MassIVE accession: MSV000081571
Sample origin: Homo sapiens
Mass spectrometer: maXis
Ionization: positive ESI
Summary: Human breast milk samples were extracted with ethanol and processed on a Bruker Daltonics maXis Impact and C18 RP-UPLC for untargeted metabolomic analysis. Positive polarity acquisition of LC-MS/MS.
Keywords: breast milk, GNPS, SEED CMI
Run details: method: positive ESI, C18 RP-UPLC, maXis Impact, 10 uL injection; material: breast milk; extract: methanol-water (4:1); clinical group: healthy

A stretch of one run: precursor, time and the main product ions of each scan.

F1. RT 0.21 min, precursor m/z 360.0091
[97.0296,13.5] [127.0401,12.9]
[158.9978,19.0] [161.0277,14.9]
[170.9955,20.9] [177.0076,15.0]
[182.0334,70.0] [189.0074,15.0]
[191.0384,100.0] [200.0437,30.0]
[201.0067,29.9] [219.0160,37.3]
[237.0283,16.7] [261.0278,63.7]
[263.0598,16.9] [272.0638,23.3]
[279.0373,75.6] [321.0471,14.3]

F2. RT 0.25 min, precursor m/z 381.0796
[118.0836,3.7] [155.0828,3.6]
[161.0328,2.9] [173.1330,3.4]
[186.0775,3.3] [194.1194,2.5]
[219.0471,17.3] [220.0538,2.6]
[319.1072,3.0] [381.0819,100.0]

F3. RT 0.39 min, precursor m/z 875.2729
[353.0906,3.9] [362.0966,100.0]
[363.0987,9.2] [533.1546,10.9]
[533.6539,5.0] [534.1582,2.2]

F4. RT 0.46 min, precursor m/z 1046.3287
[145.0482,3.3] [163.0600,8.1]
[325.1134,8.5] [326.1174,3.7]
[343.1234,9.1] [353.0945,2.5]
[362.0967,100.0] [363.0969,9.9]
[364.0962,4.7] [365.1034,18.0]
[533.1541,41.9] [533.6553,19.8]
[534.1592,3.4]

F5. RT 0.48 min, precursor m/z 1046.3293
[163.0600,9.7] [325.1110,12.3]
[343.1216,5.4] [360.1470,3.5]
[362.0959,100.0] [363.1000,8.7]
[364.0943,2.7] [365.1038,15.4]
[366.1388,3.0] [533.1541,38.0]
[533.6569,13.5] [534.1547,6.7]

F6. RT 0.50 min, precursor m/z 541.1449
[85.0293,11.0] [97.0308,14.0]
[145.0502,23.3] [210.9702,9.3]
[211.9735,10.5] [228.9797,11.0]
[271.0443,9.4] [277.0002,100.0]
[279.0366,23.4] [289.0005,9.6]
[295.0088,15.6] [337.0199,16.4]
[365.1006,15.0] [370.0825,10.8]
[379.0328,26.2] [380.0251,19.8]
[397.0399,34.7] [439.0741,29.4]

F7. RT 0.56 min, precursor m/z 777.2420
[163.0607,8.9] [204.0932,9.2]
[252.9570,10.2] [257.9977,7.5]
[276.9980,23.8] [281.0662,9.4]
[337.0143,8.0] [338.0293,7.6]
[353.0986,18.7] [362.0919,99.7]
[397.0490,9.9] [415.0633,14.1]
[433.0157,35.4] [434.0172,9.6]
[435.0104,11.8] [435.1265,100.0]
[436.1252,24.8] [456.0455,9.6]

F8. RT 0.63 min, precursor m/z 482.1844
[96.0798,7.8] [140.0669,100.0]
[140.1217,5.1] [141.0609,6.4]
[179.0191,7.3] [189.0396,5.4]
[192.9636,5.6] [193.0532,6.2]
[213.0047,5.4] [225.0359,14.3]
[263.0529,6.8] [272.0684,7.1]
[275.1144,5.5] [279.0447,11.7]
[283.0364,6.1] [297.2086,5.5]
[362.1006,6.1] [435.1099,5.6]

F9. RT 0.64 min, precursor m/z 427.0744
[150.0512,7.4] [161.0164,8.4]
[170.9999,18.2] [177.0064,12.0]
[179.0234,7.5] [185.0103,9.8]
[189.0093,17.7] [199.0191,8.1]
[200.0451,7.9] [213.0060,13.7]
[237.0287,17.4] [242.0639,10.5]
[261.0263,60.4] [279.0362,100.0]
[280.0354,8.1] [306.9136,7.3]
[307.0517,8.3] [321.0662,12.9]

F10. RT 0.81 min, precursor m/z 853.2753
[126.0619,4.8] [138.0609,4.2]
[168.0634,5.7] [204.0878,24.0]
[321.0444,9.8] [365.1033,21.9]
[366.1129,7.7] [366.1407,13.4]
[491.1191,3.6] [511.1635,100.0]
[512.1665,14.4] [513.1585,10.9]
[513.2074,4.6] [514.0510,4.2]
[528.1931,4.3] [538.0335,3.5]
[630.6017,3.6] [715.0071,3.3]

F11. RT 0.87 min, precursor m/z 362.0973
[85.0300,50.1] [91.0465,27.7]
[97.0282,42.0] [127.0409,48.1]
[134.9944,25.5] [143.0002,28.8]
[145.0504,64.4] [170.9969,52.9]
[177.0020,26.3] [182.0314,68.3]
[185.0425,39.2] [191.0362,100.0]
[200.0400,29.9] [201.0054,36.3]
[219.0172,40.5] [261.0270,90.1]
[279.0429,51.1] [347.0931,38.8]

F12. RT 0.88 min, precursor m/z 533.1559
[91.0407,7.6] [182.0340,12.7]
[191.0396,36.0] [200.0455,56.3]
[231.0162,10.8] [242.0529,16.1]
[251.0597,7.8] [261.0276,13.3]
[263.0582,12.8] [272.0599,35.2]
[279.0378,13.5] [281.0806,12.5]
[323.0764,7.9] [344.0867,11.1]
[353.0914,44.5] [354.0963,9.7]
[362.0964,100.0] [363.0990,12.8]

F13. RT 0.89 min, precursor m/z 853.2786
[203.0519,4.1] [204.0873,18.4]
[229.1486,4.6] [289.0002,4.5]
[346.0178,4.2] [348.0160,4.6]
[365.1067,34.7] [366.1381,7.8]
[435.5029,4.9] [487.1497,4.1]
[509.0715,4.5] [511.1643,100.0]
[512.1961,13.3] [521.0481,6.2]
[581.0629,4.7] [584.5058,4.2]
[603.1419,4.1] [687.5079,5.4]

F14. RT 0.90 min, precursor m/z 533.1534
[182.0325,25.2] [191.0384,39.0]
[233.0402,12.6] [251.0583,9.6]
[257.0707,7.8] [261.0263,14.9]
[263.0610,20.9] [272.0658,55.9]
[273.0683,7.8] [279.0385,15.0]
[281.0727,32.4] [282.0768,8.5]
[321.0490,17.7] [323.0834,9.3]
[344.0902,9.9] [353.0894,44.6]
[362.0978,100.0] [381.0638,7.8]

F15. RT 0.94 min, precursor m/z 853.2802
[168.0655,11.3] [204.0883,34.4]
[205.0860,5.8] [206.0884,6.2]
[344.0090,8.9] [365.1078,50.8]
[366.1339,20.8] [367.1920,6.0]
[435.0070,6.8] [477.0137,6.8]
[511.1587,100.0] [512.1675,20.5]
[513.1576,6.8] [521.6479,6.8]
[568.8658,6.1] [587.4881,7.5]
[606.0434,6.8] [657.0680,6.0]

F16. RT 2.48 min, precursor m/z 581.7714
[116.0721,12.0] [143.1171,12.0]
[169.1333,89.5] [197.1300,46.4]
[200.1031,100.0] [201.0876,92.1]
[214.1526,13.5] [218.1126,87.3]
[268.1697,11.7] [297.1932,9.5]
[317.1847,15.6] [325.1846,43.0]
[326.1884,10.4] [343.1990,11.8]
[382.1322,9.8] [396.2273,16.5]
[397.2194,12.9] [414.2345,80.9]

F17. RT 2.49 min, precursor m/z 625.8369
[129.1041,4.6] [136.0763,3.4]
[137.0784,6.3] [183.1111,3.7]
[331.9489,3.9] [352.9637,4.9]
[394.9799,4.7] [457.9827,3.8]
[478.9861,5.8] [540.0059,6.9]
[541.0086,13.7] [542.0108,3.6]
[558.0170,5.4] [559.0175,6.8]
[622.0286,34.7] [623.0306,100.0]
[624.0350,25.3] [625.8320,3.7]

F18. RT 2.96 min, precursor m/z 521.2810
[119.0493,9.7] [129.0674,13.5]
[136.0756,100.0] [169.1026,8.2]
[175.1191,12.3] [186.0939,9.0]
[207.1099,9.8] [211.1423,7.8]
[226.1138,9.7] [235.1185,24.2]
[237.1221,38.2] [238.1261,14.5]
[268.1646,11.3] [286.1471,8.2]
[383.2039,10.4] [400.2315,16.2]
[426.2782,7.8] [483.7618,9.8]

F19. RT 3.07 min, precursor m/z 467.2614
[110.0723,86.3] [141.1028,35.8]
[169.0994,42.9] [169.1313,27.0]
[183.1494,41.4] [205.1191,48.9]
[207.0877,41.8] [209.1656,22.3]
[214.1548,30.7] [237.1342,28.4]
[252.1076,100.0] [273.1473,29.3]
[315.6917,40.1] [334.1899,23.5]
[377.2274,42.9] [379.1738,38.4]
[405.2216,32.0] [448.2267,63.6]

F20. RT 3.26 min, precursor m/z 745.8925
[110.0717,20.1] [167.0793,10.8]
[175.1156,17.7] [212.1024,28.6]
[271.1434,18.4] [281.1234,21.8]
[299.1339,16.8] [367.1368,14.1]
[408.1976,16.7] [437.1966,12.3]
[552.2971,35.6] [552.8035,13.4]
[571.3569,15.8] [651.3792,17.9]
[668.4088,100.0] [669.4092,28.9]
[670.4158,11.0] [745.8898,96.2]

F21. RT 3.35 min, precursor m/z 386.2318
[140.0828,7.7] [169.1384,7.0]
[172.1088,8.1] [180.0765,4.3]
[185.1239,5.8] [197.1040,100.0]
[198.1060,9.8] [214.1295,77.4]
[215.1291,9.7] [268.1760,7.4]
[285.2037,33.8] [286.2052,6.7]
[296.1799,4.2] [312.2183,18.9]
[313.1984,38.7] [314.2018,6.1]
[356.2382,31.4] [368.2434,5.5]

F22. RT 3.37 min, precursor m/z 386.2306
[115.0874,4.9] [138.0650,6.2]
[140.0802,5.3] [155.1202,3.9]
[169.1328,10.1] [172.1083,11.3]
[197.1029,100.0] [198.1046,6.7]
[214.1296,84.3] [215.1311,6.7]
[268.1788,4.8] [285.2016,44.4]
[286.2058,7.6] [296.1700,11.8]
[312.2139,15.6] [313.1985,44.3]
[314.1980,3.9] [356.2377,29.3]

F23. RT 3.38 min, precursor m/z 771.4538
[195.1089,7.2] [197.1035,24.5]
[197.1302,7.2] [282.7043,7.4]
[285.2016,13.4] [296.1709,18.9]
[328.2203,12.5] [371.2351,6.8]
[408.8764,10.4] [416.2433,9.3]
[435.0119,9.0] [469.6607,8.4]
[478.1397,6.8] [637.5767,9.3]
[658.3771,17.4] [676.9538,7.6]
[697.9672,7.0] [771.4517,100.0]

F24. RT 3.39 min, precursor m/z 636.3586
[110.0715,44.0] [183.1484,35.7]
[205.1175,33.4] [208.1093,41.7]
[209.0914,29.6] [252.1083,41.6]
[294.1828,45.4] [322.1766,26.9]
[363.2084,32.8] [392.2302,21.4]
[393.2135,29.3] [415.2516,23.4]
[420.2296,100.0] [420.7294,43.4]
[448.2323,52.9] [468.7572,31.7]
[588.3533,47.1] [627.3577,21.5]

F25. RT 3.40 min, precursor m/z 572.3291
[110.0721,19.7] [183.1490,100.0]
[184.1556,8.1] [205.1195,19.2]
[211.1441,52.5] [252.1094,31.0]
[282.1815,29.6] [298.1764,8.3]
[308.1835,24.0] [334.1870,10.5]
[365.2063,45.1] [365.7061,17.7]
[379.1748,11.1] [413.7288,13.2]
[415.2519,7.6] [448.2307,26.1]
[478.3001,9.1] [519.2666,18.0]

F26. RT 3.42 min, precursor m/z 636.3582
[110.0714,89.6] [181.0975,56.0]
[183.1487,87.1] [205.1172,46.5]
[208.1080,68.6] [209.0920,62.5]
[211.1429,52.1] [252.1092,75.1]
[294.1816,97.5] [322.1736,39.9]
[363.2094,55.6] [379.1711,38.4]
[392.2292,39.5] [393.2107,95.2]
[420.2301,100.0] [448.2288,95.4]
[468.7568,75.4] [588.3499,79.3]

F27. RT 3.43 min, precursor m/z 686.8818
[119.0816,42.9] [178.0488,15.9]
[183.1490,61.4] [195.0786,31.2]
[202.1163,15.0] [205.1178,18.7]
[211.1440,37.6] [230.1132,100.0]
[252.1114,30.4] [282.1815,32.2]
[308.1862,16.1] [365.2054,50.1]
[365.7116,15.9] [413.7299,21.0]
[448.2299,34.4] [572.3260,30.9]
[572.8389,25.5] [587.3655,16.5]

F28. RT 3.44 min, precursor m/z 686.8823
[110.0702,22.1] [119.0821,72.9]
[183.1488,63.5] [195.0761,33.2]
[207.0885,17.6] [211.1436,61.9]
[230.1133,100.0] [252.1090,22.5]
[253.1110,13.7] [282.1818,17.3]
[365.2091,18.4] [379.1707,28.8]
[414.2356,14.1] [448.2300,41.1]
[456.2771,18.9] [572.3300,38.5]
[572.8384,23.0] [615.3617,20.3]

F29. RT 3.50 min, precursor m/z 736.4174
[101.0729,60.3] [173.1279,27.2]
[183.1106,72.8] [183.1505,75.0]
[205.1157,37.0] [211.1427,80.4]
[230.1138,32.6] [252.1093,45.8]
[282.1800,44.0] [311.1712,100.0]
[312.1723,30.0] [334.1876,33.2]
[365.2060,36.5] [379.1906,24.1]
[420.2326,26.4] [448.2318,69.6]
[729.4041,51.4] [730.4128,26.0]

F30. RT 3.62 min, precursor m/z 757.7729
[159.1125,27.4] [198.1220,24.2]
[226.1181,75.5] [226.1565,23.9]
[354.1772,38.8] [380.7386,13.0]
[383.2049,16.6] [400.2312,15.6]
[438.3088,12.2] [550.3359,12.6]
[606.3287,37.2] [606.8323,19.8]
[614.3692,12.2] [648.4388,15.6]
[660.3490,100.0] [661.3469,33.0]
[663.4156,15.8] [736.4398,13.9]

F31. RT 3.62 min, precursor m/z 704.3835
[101.0722,16.9] [110.0734,44.1]
[136.0739,14.7] [155.0938,15.5]
[183.1489,37.1] [205.1183,23.9]
[211.1451,15.7] [252.1117,28.8]
[266.1240,47.2] [320.1676,22.2]
[361.1980,18.7] [365.2063,20.4]
[379.2089,52.3] [448.2265,31.6]
[478.2966,14.6] [514.2783,18.5]
[542.2714,100.0] [543.2742,22.2]

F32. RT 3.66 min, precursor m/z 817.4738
[183.1502,86.3] [185.1635,51.9]
[198.1220,29.1] [211.1441,48.6]
[213.1586,74.3] [226.1186,69.4]
[310.2119,62.5] [354.1758,64.1]
[453.2463,37.4] [606.3317,90.7]
[606.8270,60.0] [607.3301,31.5]
[660.3470,100.0] [661.3521,45.7]
[711.3947,54.6] [711.9008,78.6]
[712.3944,26.8] [759.4083,37.5]

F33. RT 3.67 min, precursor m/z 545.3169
[156.0742,31.6] [183.1491,42.4]
[185.1625,82.5] [198.1212,33.2]
[211.1414,20.7] [213.1578,36.9]
[226.1153,80.5] [233.1297,22.5]
[243.1451,55.9] [274.1491,22.5]
[286.1485,26.8] [337.1041,85.9]
[338.1058,22.3] [354.1771,90.3]
[366.1824,22.2] [384.2050,26.3]
[400.2330,100.0] [453.2415,55.1]

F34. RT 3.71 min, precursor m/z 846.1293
[169.1342,71.7] [183.1507,100.0]
[205.1183,79.6] [211.1429,64.4]
[228.1325,61.7] [230.1113,56.2]
[252.1075,74.3] [280.1667,56.5]
[282.1805,53.6] [426.2314,61.0]
[448.2323,83.3] [532.7774,88.2]
[572.3285,85.4] [572.8282,60.2]
[577.3118,65.6] [691.3522,76.7]
[729.4048,60.9] [804.4307,68.5]

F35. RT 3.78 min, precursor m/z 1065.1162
[183.1497,26.5] [211.1468,28.9]
[213.1610,25.5] [226.1199,36.5]
[310.2138,59.1] [311.2166,19.7]
[343.1969,100.0] [344.1987,30.3]
[354.1764,28.4] [423.2943,19.4]
[453.2454,33.9] [552.3153,43.3]
[853.4614,54.7] [853.9728,33.5]
[854.4789,23.6] [959.0280,29.0]
[959.5464,30.4] [1065.1245,96.6]

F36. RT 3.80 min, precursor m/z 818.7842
[169.1336,29.6] [171.1488,41.9]
[197.1273,17.6] [198.1266,17.4]
[199.1439,100.0] [226.1200,44.9]
[227.1032,33.5] [283.1263,13.3]
[312.2273,23.9] [340.1856,21.6]
[649.3355,15.0] [649.6645,15.0]
[650.0116,14.1] [715.0455,12.4]
[715.3704,17.1] [740.4275,11.9]
[752.7377,20.4] [753.0721,11.9]

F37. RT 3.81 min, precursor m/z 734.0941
[183.1487,47.1] [185.1647,55.9]
[197.1267,32.0] [200.1030,69.4]
[201.0871,38.7] [211.1426,35.4]
[213.1615,61.0] [218.1128,42.4]
[226.1169,85.0] [233.1291,31.3]
[310.2136,34.2] [325.1883,37.5]
[354.1771,86.8] [414.2349,40.6]
[453.2469,100.0] [552.3183,48.6]
[564.3128,26.4] [663.3781,38.9]

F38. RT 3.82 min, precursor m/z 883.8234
[169.1339,81.5] [183.1499,76.5]
[197.1287,58.6] [199.1796,65.1]
[205.1183,81.7] [211.1445,90.9]
[227.1738,56.7] [230.1141,61.3]
[252.1096,60.8] [280.1657,100.0]
[298.1780,55.4] [448.2292,71.5]
[572.3272,76.9] [572.8292,59.4]
[589.3217,62.1] [729.4047,78.8]
[804.4368,55.2] [862.4781,89.0]

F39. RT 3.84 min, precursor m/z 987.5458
[136.0755,16.6] [169.1359,20.1]
[197.1267,28.4] [214.1551,61.0]
[215.1570,18.4] [242.1516,65.9]
[388.2050,13.5] [405.2106,52.4]
[408.2213,14.3] [415.2568,13.3]
[426.2323,25.9] [448.2290,16.2]
[729.3940,19.1] [784.9433,17.1]
[785.4462,15.7] [862.4775,31.0]
[866.9831,15.3] [987.5460,100.0]

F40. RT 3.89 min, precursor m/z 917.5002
[136.0784,27.9] [169.1330,21.4]
[226.1184,100.0] [283.1301,24.1]
[340.1809,27.6] [351.2035,68.7]
[378.2127,29.2] [379.1997,93.8]
[380.2024,22.4] [450.2707,33.6]
[478.2666,81.1] [495.2931,24.5]
[591.3516,22.4] [608.3777,38.4]
[786.4839,24.8] [804.4939,27.1]
[911.4913,38.1] [917.5046,54.5]

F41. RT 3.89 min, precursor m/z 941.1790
[141.1034,27.5] [169.0987,78.3]
[200.1029,51.8] [226.1190,100.0]
[268.1628,91.9] [339.2356,34.2]
[367.2357,81.6] [368.1941,42.4]
[368.2363,22.1] [467.2587,58.0]
[480.3131,45.0] [481.3201,29.7]
[535.3278,22.3] [566.3254,35.0]
[679.4221,47.3] [874.8120,23.9]
[875.1519,23.4] [875.4796,24.9]

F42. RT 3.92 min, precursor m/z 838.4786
[169.1352,30.1] [171.1500,39.3]
[197.1303,32.0] [199.1446,100.0]
[200.1471,29.5] [226.1172,59.3]
[244.1674,30.4] [312.2293,38.4]
[340.1856,20.8] [584.3084,45.7]
[584.8028,20.3] [600.2720,18.5]
[682.3715,44.9] [682.8648,24.1]
[699.3415,18.8] [738.9086,22.0]
[739.9120,18.6] [838.4738,17.3]

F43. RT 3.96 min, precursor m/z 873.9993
[169.1337,45.0] [171.1507,28.2]
[197.1277,27.5] [199.1444,100.0]
[200.1416,16.4] [211.1427,15.7]
[226.1177,53.4] [226.1573,18.3]
[312.2231,28.7] [315.2050,45.6]
[409.2755,18.0] [619.8145,22.9]
[620.3182,20.4] [696.3404,16.3]
[717.8896,28.7] [718.3889,23.9]
[774.4304,16.1] [874.0045,14.5]

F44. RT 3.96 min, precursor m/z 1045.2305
[226.0810,57.3] [243.1056,100.0]
[280.1639,49.1] [298.1753,44.5]
[315.2047,44.0] [372.1514,88.2]
[426.2332,56.6] [485.2342,92.8]
[572.3250,52.6] [572.8352,50.8]
[598.3217,58.4] [701.3849,50.4]
[711.4023,45.6] [784.9399,54.9]
[785.4476,70.2] [785.9389,52.8]
[862.4754,71.1] [880.9699,43.2]

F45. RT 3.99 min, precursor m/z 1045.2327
[132.0768,30.2] [169.1333,35.7]
[197.1295,33.5] [243.1076,78.0]
[280.1654,45.2] [298.1752,54.5]
[372.1514,100.0] [415.2608,29.8]
[426.2346,51.1] [485.2361,52.9]
[572.3275,47.7] [598.3196,47.6]
[729.4022,31.6] [782.9117,51.2]
[783.4144,31.9] [784.9433,39.8]
[785.4434,32.8] [862.4797,54.2]

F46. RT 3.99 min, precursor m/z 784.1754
[110.0716,42.7] [136.0749,50.6]
[169.1350,45.6] [183.1504,35.3]
[205.1169,49.5] [211.1403,28.5]
[226.0852,37.5] [243.1099,100.0]
[252.1111,64.6] [280.1643,51.4]
[298.1807,41.1] [365.2065,28.7]
[372.1487,73.0] [373.1540,30.1]
[448.2282,27.8] [485.2404,49.5]
[519.2635,36.2] [711.4073,27.6]

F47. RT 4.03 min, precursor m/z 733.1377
[110.0717,32.9] [115.0887,21.9]
[169.1317,17.8] [183.1495,24.5]
[197.1284,22.7] [199.1804,38.5]
[200.1355,18.9] [205.1189,21.1]
[215.1384,100.0] [225.1207,18.1]
[227.1734,18.3] [228.1316,32.5]
[243.1358,28.5] [252.1133,18.6]
[266.1277,19.3] [268.1648,17.6]
[338.2055,17.6] [479.2408,20.0]

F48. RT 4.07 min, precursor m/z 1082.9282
[101.0723,46.5] [197.1299,96.5]
[211.1438,60.8] [243.1099,53.4]
[298.1716,74.3] [356.1913,59.3]
[372.1501,52.1] [415.2514,55.7]
[426.2317,100.0] [448.2287,62.5]
[485.2361,54.3] [598.3170,90.6]
[701.3803,44.9] [729.4048,52.5]
[784.9367,90.8] [785.4388,80.1]
[839.9601,77.5] [862.4775,89.9]

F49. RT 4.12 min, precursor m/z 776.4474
[115.0899,14.6] [183.1482,36.0]
[198.1219,15.6] [200.1375,13.5]
[211.1465,40.6] [226.1196,50.5]
[233.1239,16.4] [323.1730,35.6]
[354.1776,35.7] [366.1737,18.3]
[436.2551,14.7] [606.3343,14.1]
[648.4345,30.1] [660.3504,100.0]
[661.3516,37.2] [748.7839,16.3]
[759.4097,41.5] [760.4212,23.4]

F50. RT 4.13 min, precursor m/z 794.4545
[197.1245,15.7] [198.1232,24.4]
[211.1438,27.0] [226.1199,91.2]
[226.1581,33.7] [233.1264,18.4]
[261.1242,17.3] [323.1718,19.4]
[354.1754,29.2] [383.2056,42.6]
[400.2284,27.0] [533.3043,18.8]
[606.3273,23.1] [660.3407,100.0]
[661.3409,49.6] [662.3591,21.2]
[727.9092,18.1] [759.4124,53.3]

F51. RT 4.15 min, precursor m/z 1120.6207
[199.1807,67.1] [227.1748,78.2]
[243.1105,52.4] [280.1649,54.3]
[415.2537,45.3] [426.2332,96.8]
[448.2274,51.0] [572.3265,57.2]
[598.3179,64.5] [711.4001,69.6]
[784.9440,100.0] [785.4410,78.7]
[814.4578,46.5] [862.4786,89.8]
[863.4772,49.8] [895.9920,57.8]
[896.4915,57.6] [1120.6210,73.8]

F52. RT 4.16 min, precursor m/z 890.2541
[129.1015,23.4] [183.1479,16.1]
[197.1277,27.8] [200.1404,97.9]
[211.1460,21.1] [226.1190,70.2]
[226.1552,20.2] [228.1342,100.0]
[282.1847,40.9] [340.1869,21.9]
[341.2198,48.2] [367.2299,16.2]
[410.2410,38.8] [509.3057,15.9]
[578.3253,24.5] [699.3262,18.0]
[750.4630,16.2] [776.4974,17.0]

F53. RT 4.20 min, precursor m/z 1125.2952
[169.1346,45.3] [183.1469,29.3]
[199.1820,34.0] [227.1767,100.0]
[230.1122,30.6] [243.1124,27.5]
[252.1114,29.3] [298.1733,45.6]
[316.1875,35.4] [426.2305,31.2]
[729.4064,29.3] [735.4031,33.1]
[735.9019,26.1] [763.4180,56.1]
[952.5281,26.5] [1044.5848,77.4]
[1045.5754,45.1] [1125.2892,35.5]

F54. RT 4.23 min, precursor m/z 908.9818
[129.1020,19.6] [185.0917,22.2]
[217.1365,22.1] [226.1545,25.6]
[268.1277,100.0] [269.1308,28.9]
[286.1406,87.6] [287.1432,20.1]
[363.2018,23.4] [371.2287,44.8]
[381.2113,69.8] [382.2185,21.5]
[399.2262,52.0] [507.2250,53.3]
[573.3254,41.2] [574.3277,24.2]
[845.4128,19.0] [908.9812,75.0]

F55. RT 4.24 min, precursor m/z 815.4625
[169.0957,26.9] [169.1336,28.3]
[197.1296,23.9] [198.1238,34.5]
[199.1818,25.2] [211.1438,27.7]
[226.1190,100.0] [226.1544,21.3]
[227.1043,34.2] [268.1666,48.4]
[282.1798,24.2] [340.1630,17.1]
[340.1881,23.9] [367.2371,20.9]
[410.2417,40.0] [600.2715,18.2]
[677.4030,23.1] [776.4746,22.6]

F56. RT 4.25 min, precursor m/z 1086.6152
[183.1470,30.8] [199.1850,19.1]
[211.1443,25.8] [226.1199,36.3]
[268.1671,22.8] [282.1821,55.5]
[324.2265,24.1] [367.2336,30.5]
[410.2400,100.0] [411.2380,19.1]
[480.3202,27.1] [508.3492,37.6]
[523.3254,21.8] [636.4109,81.2]
[637.4128,34.2] [889.5529,19.5]
[1011.5739,21.2] [1086.6133,44.7]

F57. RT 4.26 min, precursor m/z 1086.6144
[169.0962,21.9] [183.1504,34.3]
[211.1447,41.3] [226.1206,54.0]
[268.1731,39.6] [282.1820,38.7]
[367.2389,45.5] [410.2391,100.0]
[411.2426,34.2] [480.3257,28.8]
[508.3468,36.4] [523.3269,38.9]
[636.4039,48.0] [637.4123,30.9]
[1011.2217,29.8] [1011.5583,25.3]
[1071.5586,20.8] [1086.6177,53.4]

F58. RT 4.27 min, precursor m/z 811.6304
[169.1320,25.2] [183.1478,20.8]
[198.1255,39.8] [211.1447,38.9]
[226.1196,100.0] [226.1554,22.9]
[227.1044,34.2] [227.1755,20.5]
[268.1671,44.9] [282.1805,25.2]
[340.1633,37.4] [340.1839,34.3]
[367.2371,40.1] [410.2381,39.0]
[453.2492,34.4] [480.3173,25.2]
[566.3326,40.1] [713.3971,25.8]

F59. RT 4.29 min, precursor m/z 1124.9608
[183.1488,17.0] [200.1392,89.0]
[226.1172,20.9] [228.1343,100.0]
[229.1391,24.3] [268.1656,28.3]
[282.1821,50.6] [341.2160,47.4]
[367.2306,41.9] [410.2379,92.6]
[411.2425,30.7] [480.3191,30.9]
[523.3160,18.0] [622.3893,30.2]
[750.4496,60.3] [751.4542,30.2]
[1072.0613,19.4] [1124.9664,48.8]

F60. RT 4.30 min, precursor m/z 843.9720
[115.0878,14.2] [169.0956,22.2]
[169.1314,24.2] [183.1481,15.0]
[197.1297,11.3] [200.1399,100.0]
[211.1451,21.2] [226.1194,55.9]
[227.0996,18.6] [228.1343,57.1]
[268.1653,16.8] [282.1784,18.5]
[339.2391,12.0] [341.2166,31.5]
[367.2344,19.6] [410.2375,32.5]
[677.3962,17.0] [776.4717,15.1]
